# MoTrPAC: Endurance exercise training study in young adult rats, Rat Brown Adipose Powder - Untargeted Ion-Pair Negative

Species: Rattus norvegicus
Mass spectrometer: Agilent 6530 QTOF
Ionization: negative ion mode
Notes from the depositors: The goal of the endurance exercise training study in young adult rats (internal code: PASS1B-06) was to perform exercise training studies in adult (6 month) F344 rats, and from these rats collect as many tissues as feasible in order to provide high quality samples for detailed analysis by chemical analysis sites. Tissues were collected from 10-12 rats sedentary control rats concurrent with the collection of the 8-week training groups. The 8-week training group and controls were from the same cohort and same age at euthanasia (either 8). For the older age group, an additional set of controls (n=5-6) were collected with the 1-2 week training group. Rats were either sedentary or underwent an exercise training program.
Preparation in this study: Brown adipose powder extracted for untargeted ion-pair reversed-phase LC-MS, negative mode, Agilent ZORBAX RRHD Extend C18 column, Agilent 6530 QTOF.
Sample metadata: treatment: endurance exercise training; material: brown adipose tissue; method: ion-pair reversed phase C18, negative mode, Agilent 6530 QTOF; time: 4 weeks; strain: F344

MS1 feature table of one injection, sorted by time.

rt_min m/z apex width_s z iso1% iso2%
6.30 78.960 4.5e3 5 - - -
6.30 936.990 4.2e3 6 1 30 -
6.30 217.004 4.1e3 5 - - -
6.30 752.955 3.8e3 8 - - -
6.30 557.002 3.4e3 6 - - -
6.30 281.005 2.9e3 5 - - -
6.30 774.936 2.7e3 8 - - -
6.30 1040.983 2.5e3 8 - - -
6.32 247.014 2.5e3 4 - - -
6.33 314.981 2.4e3 3 - - -
6.35 477.033 4.2e3 10 - - -
6.37 647.032 2.4e3 7 - - -
6.43 128.035 7.1e3 6 - - -
6.43 313.052 6.6e3 6 1 17 -
6.43 406.318 4.0e3 9 1 31 -
6.43 325.008 2.7e3 13 - - -
6.43 370.224 2.3e3 9 1 26 -
6.45 419.048 8.7e3 7 1 17 -
6.45 277.024 7.2e3 7 - - -
6.45 483.049 3.4e3 7 1 20 -
6.45 425.068 3.1e3 6 - - -
6.45 531.062 3.1e3 6 - - -
6.45 240.049 3.1e3 5 - - -
6.45 346.049 2.9e3 5 - - -
6.45 437.022 2.3e3 6 - - -
6.47 234.976 9.4e3 18 1 9 39
6.47 389.038 5.4e3 6 - - -
6.47 359.027 5.0e3 8 - - -
6.47 346.991 3.8e3 10 - - -
6.47 320.997 2.5e3 5 - - -
6.48 171.027 5.1e3 8 - - -
6.48 314.980 4.7e3 7 - - -
6.48 426.995 4.0e3 8 - - -
6.48 336.963 3.7e3 7 - - -
6.48 428.993 2.4e3 9 - - -
6.48 441.033 2.4e3 4 - - -
6.48 208.983 2.3e3 7 - - -
6.50 247.014 7.4e3 11 - - -
6.50 329.017 5.8e3 9 - - -
6.50 204.966 4.3e3 10 - - -
6.50 111.020 3.8e3 5 - - -
6.50 287.053 3.4e3 6 - - -
6.50 418.969 2.7e3 9 - - -
6.52 306.952 4.0e3 8 - - -
6.52 286.968 3.3e3 7 - - -
6.52 453.036 2.9e3 5 - - -
6.52 459.030 2.7e3 4 - - -
6.52 434.942 2.4e3 13 - - -
6.53 229.012 1.0e4 7 - - -
6.53 348.973 4.1e3 6 - - -
6.53 411.020 3.4e3 8 - - -
6.53 368.972 2.7e3 14 - - -
6.53 312.969 2.5e3 7 - - -
6.55 489.042 6.6e3 8 - - -
6.55 401.045 4.6e3 5 - - -
6.55 387.013 4.4e3 7 - - -
6.55 422.997 3.3e3 5 - - -
6.55 340.994 3.2e3 13 - - -
6.55 328.939 3.1e3 7 - - -
6.55 511.022 3.0e3 12 - - -
6.55 236.948 2.9e3 11 - - -
6.55 326.987 2.9e3 6 - - -
6.55 242.965 2.3e3 8 - - -
6.57 388.958 6.3e3 8 - - -
6.57 316.980 6.1e3 14 - - -
6.57 408.991 6.0e3 7 - - -
6.57 276.941 5.9e3 12 - - -
6.57 579.073 5.2e3 6 - - -
6.57 311.015 4.6e3 8 - - -
6.57 438.993 3.8e3 11 - - -
6.57 266.959 2.6e3 13 - - -
6.57 436.943 2.5e3 15 - - -
6.58 341.024 8.2e3 15 - - -
6.58 571.044 6.5e3 6 - - -
6.58 281.004 5.9e3 6 - - -
6.58 555.083 5.8e3 5 - - -
6.58 639.008 3.9e3 9 - - -
6.58 490.995 3.4e3 11 - - -
6.58 282.958 3.4e3 11 - - -
6.58 669.015 3.1e3 9 - - -
6.58 691.002 3.1e3 7 - - -
6.58 801.061 3.0e3 9 - - -
6.58 831.073 3.0e3 5 - - -
6.58 190.973 3.0e3 9 - - -
6.58 469.008 2.9e3 11 - - -
6.58 442.963 2.7e3 6 - - -
6.58 1037.933 2.7e3 37 - - -
6.58 601.053 2.7e3 7 - - -
6.58 194.940 2.6e3 12 - - -
6.58 853.057 2.5e3 4 - - -
6.58 250.993 2.5e3 7 - - -
6.58 445.007 2.5e3 7 - - -
6.58 921.018 2.4e3 6 - - -
6.58 506.961 2.4e3 9 - - -
6.60 378.980 1.0e4 10 - - -
6.60 356.998 8.0e3 10 - - -
6.60 547.054 5.9e3 6 - - -
6.60 660.994 4.8e3 7 - - -
6.60 476.958 4.3e3 12 - - -
6.60 364.967 3.9e3 6 - - -
6.60 363.010 3.3e3 10 - - -
6.60 758.968 3.1e3 7 - - -
6.60 498.939 3.1e3 13 - - -
6.60 318.975 2.5e3 14 - - -
6.60 445.011 2.5e3 12 - - -
6.60 645.028 2.4e3 7 - - -
6.62 283.068 1.2e4 6 1 12 -
6.62 543.095 5.5e3 6 - - -
6.62 315.096 4.7e3 7 - - -
6.62 491.111 4.6e3 3 - - -
6.62 605.050 4.4e3 5 - - -
6.62 515.104 3.7e3 6 - - -
6.62 200.955 3.4e3 9 - - -
6.62 501.062 3.1e3 6 - - -
6.62 823.043 3.1e3 4 - - -
6.62 384.999 3.0e3 6 - - -
6.62 473.084 2.9e3 6 - - -
6.62 599.033 2.9e3 6 - - -
6.62 780.953 2.8e3 7 - - -
6.62 1051.947 2.6e3 27 - - -
6.62 521.000 2.5e3 12 - - -
6.62 92.928 2.4e3 5 - - -
6.62 146.983 2.3e3 12 - - -
6.63 361.071 1.3e4 6 1 21 27
6.63 429.153 1.1e4 5 1 35 58
6.63 407.172 8.6e3 6 1 20 31
6.63 323.042 8.2e3 6 - - -
6.63 261.039 5.5e3 5 - - -
6.63 505.139 5.1e3 6 - - -
6.63 587.142 4.4e3 4 - - -
6.63 301.056 4.4e3 5 - - -
6.63 367.088 4.3e3 6 - - -
6.63 423.006 4.1e3 6 - - -
6.63 381.037 4.0e3 7 - - -
6.63 132.924 4.0e3 14 - - -
6.63 196.895 3.9e3 8 - - -
6.63 349.052 3.9e3 14 - - -
6.63 391.082 3.6e3 5 - - -
6.63 399.025 3.5e3 8 - - -
6.63 711.164 3.3e3 4 - - -
6.63 382.993 3.2e3 7 - - -
6.63 421.012 3.1e3 7 - - -
6.63 116.051 3.1e3 5 - - -
6.63 307.068 3.1e3 5 - - -
6.63 561.075 3.0e3 8 - - -
6.63 405.041 2.7e3 5 - - -
6.63 545.091 2.7e3 4 - - -
6.63 523.110 2.7e3 5 - - -
6.63 429.034 2.6e3 6 - - -
6.63 445.067 2.5e3 8 - - -
6.63 442.996 2.5e3 5 - - -
6.63 589.076 2.4e3 4 - - -
6.63 481.028 2.3e3 6 - - -
6.65 249.055 1.3e4 5 - - -
6.65 130.945 8.8e3 13 - - -
6.65 271.037 7.7e3 4 - - -
6.65 299.006 7.0e3 14 - - -
6.65 141.017 6.7e3 13 - - -
6.65 509.085 6.1e3 6 - - -
6.65 379.043 6.0e3 7 - - -
6.65 381.009 5.4e3 14 - - -
6.65 531.069 5.0e3 4 - - -
6.65 99.926 3.6e3 6 - - -
6.65 347.031 3.5e3 5 - - -
6.65 374.992 3.3e3 15 - - -
6.65 191.020 3.2e3 8 - - -
6.65 383.054 2.9e3 6 - - -
6.65 115.921 2.3e3 12 - - -
6.67 59.015 7.5e3 15 - - -
6.67 346.297 4.1e3 16 1 30 -
6.67 401.026 2.8e3 11 - - -
6.68 397.080 8.0e3 3 - - -
6.68 461.047 4.5e3 13 - - -
6.68 550.994 3.9e3 5 - - -
6.70 253.010 1.2e4 10 - - -
6.70 453.018 1.1e4 5 1 18 -
6.70 386.985 1.1e4 9 - - -
6.70 350.978 1.1e4 5 - - -
6.70 484.959 8.2e3 3 - - -
6.70 290.966 5.8e3 4 - - -
6.70 274.992 5.6e3 5 - - -
6.70 283.021 4.3e3 4 - - -
6.70 437.056 3.8e3 6 - - -
6.70 1038.949 3.7e3 12 - - -
6.70 713.047 3.1e3 5 - - -
6.70 834.994 2.8e3 4 - - -
6.70 754.953 2.8e3 3 - - -
6.70 529.002 2.5e3 6 - - -
6.70 641.005 2.4e3 12 - - -
6.72 268.978 8.3e3 10 - - -
6.72 286.948 7.3e3 10 - - -
6.72 656.974 6.9e3 9 - - -
6.72 819.028 6.8e3 6 - - -
6.72 328.996 6.5e3 9 - - -
6.72 1022.979 5.3e3 16 1 22 46
6.72 574.964 5.2e3 9 - - -
6.72 380.975 4.9e3 8 - - -
6.72 253.048 4.6e3 6 - - -
6.72 650.958 4.4e3 10 - - -
6.72 403.041 3.5e3 5 - - -
6.72 178.885 3.3e3 10 - - -
6.72 478.944 3.3e3 12 - - -
6.72 1007.009 3.2e3 7 1 59 -
6.72 592.936 3.1e3 9 - - -
6.72 570.281 2.9e3 7 - - -
6.72 640.999 2.6e3 7 - - -
6.72 813.013 2.3e3 7 - - -
6.73 991.040 1.2e4 7 1 23 13
6.73 828.988 8.0e3 8 - - -
6.73 1179.019 5.8e3 5 1 48 -
6.73 822.971 5.5e3 7 - - -
6.73 1185.037 5.5e3 5 - - -
6.73 985.024 5.1e3 8 - - -
6.73 1034.941 4.1e3 7 - - -
6.73 668.931 2.8e3 6 - - -
6.73 1157.035 2.7e3 5 1 43 -
6.75 742.967 1.2e4 6 1 20 47
6.75 634.993 1.2e4 7 1 13 -
6.75 398.940 1.1e4 8 1 12 44
6.75 250.973 7.9e3 6 - - -
6.75 1112.986 7.5e3 7 1 33 23
6.75 470.900 6.9e3 6 - - -
6.75 1083.986 6.4e3 5 - - -
6.75 936.963 6.3e3 6 1 24 -
6.75 1188.982 5.8e3 6 1 34 -
6.75 1130.959 5.4e3 6 1 28 47
6.75 468.900 4.9e3 6 - - -
6.75 881.039 4.7e3 5 - - -
6.75 642.914 4.4e3 5 - - -
6.75 467.900 4.3e3 6 - - -
6.75 1163.054 4.0e3 4 - - -
6.75 840.944 3.6e3 6 - - -
6.75 640.913 3.5e3 5 1 56 -
6.75 363.033 3.4e3 8 - - -
6.75 472.903 3.1e3 6 - - -
6.75 764.949 3.1e3 8 - - -
6.75 1105.976 3.1e3 4 1 99 -
6.75 639.915 2.9e3 4 - - -
6.75 458.962 2.9e3 7 - - -
6.75 636.932 2.8e3 7 - - -
6.75 1119.001 2.3e3 8 - - -
6.77 570.954 1.3e4 6 1 13 44
6.77 341.005 6.7e3 6 - - -
6.77 994.986 6.5e3 6 - - -
6.77 1016.968 5.6e3 7 - - -
6.77 1194.995 4.7e3 7 1 38 59
6.77 1001.001 4.7e3 6 - - -
6.77 469.902 3.7e3 6 - - -
6.77 666.058 3.0e3 6 - - -
6.77 1191.004 2.7e3 5 - - -
6.77 838.072 2.6e3 5 - - -
6.77 272.953 2.4e3 6 - - -
6.77 1072.209 2.3e3 7 - - -
6.78 746.978 8.9e3 9 1 19 15
6.78 925.007 6.7e3 9 1 21 -
6.78 534.188 2.5e3 8 - - -
6.80 502.988 7.5e3 5 - - -
6.80 752.994 4.5e3 10 - - -
6.80 940.973 3.8e3 9 1 29 -
6.80 504.985 3.7e3 5 - - -
6.82 491.032 1.0e4 5 - - -
6.82 435.021 9.7e3 5 - - -
6.82 373.024 9.3e3 5 1 14 -
6.82 332.970 8.2e3 5 - - -
6.82 506.997 4.9e3 6 - - -
6.82 482.103 4.3e3 6 - - -
6.82 437.018 3.6e3 4 - - -
6.82 679.010 3.0e3 4 - - -
6.83 423.063 1.2e4 4 - - -
6.83 367.054 1.1e4 4 - - -
6.83 349.082 8.8e3 4 - - -
6.83 305.055 7.6e3 4 - - -
6.83 395.005 5.9e3 5 - - -
6.83 59.015 5.4e3 6 - - -
6.83 265.004 4.9e3 4 - - -
6.83 379.038 4.9e3 5 - - -
6.83 445.051 4.8e3 6 - - -
6.83 543.078 4.8e3 4 - - -
6.83 457.003 4.7e3 4 - - -
6.83 439.030 4.2e3 4 - - -
6.83 611.046 3.7e3 7 - - -
6.83 524.971 3.5e3 4 - - -
6.83 352.956 3.2e3 5 - - -
6.83 313.006 2.8e3 5 - - -
6.83 1024.041 2.8e3 4 - - -
6.83 458.998 2.6e3 4 - - -
6.83 319.018 2.4e3 4 - - -
6.85 263.008 1.2e4 4 - - -
6.85 261.029 5.1e3 4 - - -
6.85 387.058 3.7e3 4 - - -
6.85 860.066 3.2e3 3 - - -
6.85 561.049 3.1e3 4 - - -
6.85 882.048 2.9e3 4 - - -
6.85 185.044 2.4e3 4 - - -
6.87 943.080 2.8e3 7 - - -
6.90 1001.995 8.4e3 4 - - -
6.90 597.953 7.8e3 5 - - -
6.90 485.970 7.2e3 5 - - -
6.90 981.021 7.0e3 7 1 57 30
6.90 830.007 6.2e3 3 - - -
6.90 986.031 5.6e3 5 1 42 -
6.90 850.977 3.2e3 9 - - -
6.95 462.033 7.7e3 5 - - -
6.95 270.932 7.4e3 5 - - -
6.95 405.050 5.2e3 9 - - -
6.95 456.017 5.1e3 4 - - -
6.95 388.008 4.7e3 8 - - -
6.95 508.029 4.1e3 7 - - -
6.95 418.069 4.0e3 4 - - -
6.95 442.002 3.4e3 5 - - -
6.95 560.009 3.2e3 5 - - -
6.95 634.046 2.7e3 4 - - -
6.95 382.051 2.5e3 9 - - -
6.97 78.960 9.3e3 12 - - -
6.97 366.026 6.7e3 6 - - -
6.97 343.021 6.6e3 6 - - -
6.97 617.184 4.2e3 4 - - -
6.98 472.062 4.4e3 5 - - -
6.98 460.134 3.7e3 6 - - -
6.98 198.919 3.0e3 11 - - -
6.98 724.085 2.5e3 6 - - -
6.98 399.977 2.5e3 10 - - -
6.98 259.022 2.5e3 15 - - -
6.98 482.114 2.4e3 5 - - -
7.00 110.986 6.3e3 8 - - -
7.00 310.102 6.3e3 6 - - -
7.00 304.982 5.4e3 7 - - -
7.00 296.974 4.5e3 8 - - -
7.00 301.968 3.6e3 10 - - -
7.00 268.976 3.3e3 15 - - -
7.00 192.989 2.7e3 12 - - -
7.02 290.960 5.9e3 10 - - -
7.02 446.098 4.0e3 7 - - -
7.02 210.913 3.0e3 6 - - -
7.02 424.937 2.4e3 6 - - -
7.03 96.970 9.7e3 16 - - -
7.03 372.961 5.4e3 12 - - -
7.03 274.992 4.4e3 13 - - -
7.03 350.108 3.0e3 6 - - -
7.03 460.977 3.0e3 9 - - -
7.05 350.978 6.8e3 14 - - -
7.05 229.012 4.8e3 12 - - -
7.05 253.010 4.5e3 13 - - -
7.05 390.933 3.7e3 11 - - -
7.05 454.964 3.3e3 10 - - -
7.05 255.984 3.3e3 14 - - -
7.05 472.936 2.5e3 9 - - -
7.05 520.992 2.3e3 8 - - -
7.07 115.921 3.5e3 10 - - -
7.07 311.015 2.8e3 9 - - -
7.07 236.948 2.7e3 15 - - -
7.07 335.011 2.6e3 16 - - -
7.07 482.983 2.6e3 6 - - -
7.07 392.966 2.6e3 14 - - -
7.08 61.989 1.2e4 13 - - -
7.08 234.976 1.1e4 12 - - -
7.08 356.994 4.3e3 11 - - -
7.08 426.029 4.2e3 6 - - -
7.08 282.958 3.8e3 9 - - -
7.08 516.954 3.2e3 8 - - -
7.08 400.978 3.2e3 11 - - -
7.08 522.965 2.7e3 9 - - -
7.10 141.017 1.2e4 10 - - -
7.10 423.000 1.1e4 5 - - -
7.10 305.023 5.7e3 9 - - -
7.10 463.011 5.7e3 8 - - -
7.10 132.924 5.4e3 14 - - -
7.10 358.946 5.1e3 5 - - -
7.10 498.984 4.8e3 11 1 31 -
7.10 387.026 4.7e3 9 - - -
7.10 432.980 4.7e3 13 - - -
7.10 316.979 4.6e3 12 - - -
7.10 474.969 3.9e3 12 - - -
7.10 440.958 3.8e3 7 - - -
7.10 416.981 3.6e3 12 - - -
7.10 456.995 3.0e3 9 - - -
7.10 258.992 2.7e3 5 - - -
7.10 434.951 2.5e3 11 - - -
7.10 347.012 2.5e3 7 - - -
7.10 469.028 2.5e3 7 - - -
7.10 329.000 2.5e3 9 - - -
7.10 587.003 2.4e3 8 - - -
7.10 134.895 2.3e3 10 - - -
7.11 381.009 1.1e4 10 1 15 -
7.11 340.997 8.1e3 9 - - -
7.11 276.942 7.3e3 11 - - -
7.11 505.002 6.6e3 7 1 20 -
7.11 243.028 6.4e3 6 - - -
7.11 236.972 5.4e3 13 1 22 -
7.11 480.985 5.1e3 7 - - -
7.11 100.934 4.0e3 14 - - -
7.11 219.979 3.6e3 7 - - -
7.11 143.992 3.2e3 8 - - -
7.11 556.971 2.9e3 5 - - -
7.11 540.970 2.8e3 9 - - -
7.11 334.977 2.8e3 10 - - -
7.11 598.958 2.6e3 11 - - -
7.11 362.988 2.5e3 9 - - -
7.11 714.164 2.4e3 5 - - -
7.13 398.982 6.5e3 9 - - -
